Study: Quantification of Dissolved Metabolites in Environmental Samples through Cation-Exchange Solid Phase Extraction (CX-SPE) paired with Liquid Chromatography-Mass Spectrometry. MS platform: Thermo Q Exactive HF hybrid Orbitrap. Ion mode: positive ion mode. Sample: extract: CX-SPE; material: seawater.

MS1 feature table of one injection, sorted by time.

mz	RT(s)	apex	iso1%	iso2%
185.128	610	4.4e4	-	-
120.056	610	4.1e4	-	-
475.705	610	3.9e4	-	-
358.162	610	3.8e4	-	-
245.150	610	3.7e4	-	-
113.046	612	1.7e4	-	-
239.026	613	5.4e4	-	-
400.888	613	3.0e4	-	-
129.041	613	2.9e4	-	-
385.099	614	3.8e4	-	-
406.203	614	3.4e4	-	-
182.081	614	3.1e4	-	-
288.290	614	2.6e4	-	-
299.160	614	2.4e4	-	-
247.166	614	2.0e4	-	-
136.076	614	1.7e4	-	-
105.045	615	6.8e4	-	-
362.023	615	1.8e4	-	-
137.082	616	1.4e5	-	-
151.098	616	1.3e5	-	-
124.100	616	1.2e5	-	-
142.080	616	9.7e4	-	-
152.082	616	8.1e4	-	-
181.108	616	7.3e4	-	-
208.119	616	7.1e4	-	-
170.093	616	6.8e4	-	-
178.109	616	5.4e4	-	-
158.129	616	3.6e4	-	-
195.123	616	3.4e4	-	-
191.093	616	3.1e4	-	-
173.103	616	2.7e4	-	-
152.093	616	2.6e4	-	-
179.129	616	2.1e4	-	-
157.134	616	1.9e4	-	-
138.103	617	9.9e4	-	-
150.103	617	9.6e4	-	-
139.098	617	8.1e4	-	-
114.066	617	7.6e4	-	-
101.108	617	7.6e4	-	-
117.103	617	7.1e4	-	-
167.093	617	6.0e4	-	-
136.022	617	5.2e4	-	-
185.103	617	4.1e4	-	-
155.129	617	4.1e4	-	-
171.124	617	3.7e4	-	-
182.104	617	3.4e4	-	-
183.088	617	3.1e4	-	-
180.088	617	3.0e4	-	-
210.135	617	2.8e4	-	-
168.077	617	2.7e4	-	-
196.108	617	2.6e4	-	-
225.135	617	2.4e4	-	-
395.125	617	2.3e4	-	-
108.081	617	2.2e4	-	-
233.113	617	2.2e4	-	-
127.106	617	2.1e4	-	-
110.080	617	2.0e4	-	-
259.130	617	2.0e4	-	-
397.974	617	1.9e4	-	-
123.081	617	1.8e4	-	-
431.014	618	7.0e4	-	-
132.066	618	3.2e4	-	-
576.194	618	1.8e4	-	-
174.011	619	9.1e4	-	-
152.029	619	7.6e4	-	-
458.025	619	3.7e4	-	-
74.080	620	4.0e4	-	-
132.077	620	3.3e4	-	-
353.042	620	2.9e4	-	-
223.960	620	2.1e4	-	-
128.071	620	2.0e4	-	-
114.055	620	1.9e4	-	-
225.087	620	1.9e4	-	-
421.200	620	1.8e4	-	-
173.071	620	1.7e4	-	-
141.955	621	2.5e4	-	-
106.053	622	4.7e4	-	-
134.081	622	4.0e4	-	-
136.971	622	2.1e4	-	-
135.055	622	1.8e4	-	-
98.097	622	1.7e4	-	-
105.045	623	7.2e4	-	-
90.055	624	8.0e4	-	-
212.901	624	2.1e4	-	-
97.065	624	1.8e4	-	-
722.509	624	1.7e4	-	-
319.055	625	2.6e4	-	-
142.134	625	2.4e4	-	-
118.061	625	2.4e4	-	-
211.294	625	2.1e4	-	-
161.092	626	8.4e4	-	-
203.103	626	2.5e4	-	-
429.198	626	2.3e4	-	-
223.038	627	4.0e4	-	-
195.076	627	3.1e4	-	-
475.705	627	2.4e4	-	-
349.994	627	2.2e4	-	-
181.097	627	1.8e4	-	-
474.144	628	2.4e4	-	-
89.108	628	1.7e4	-	-
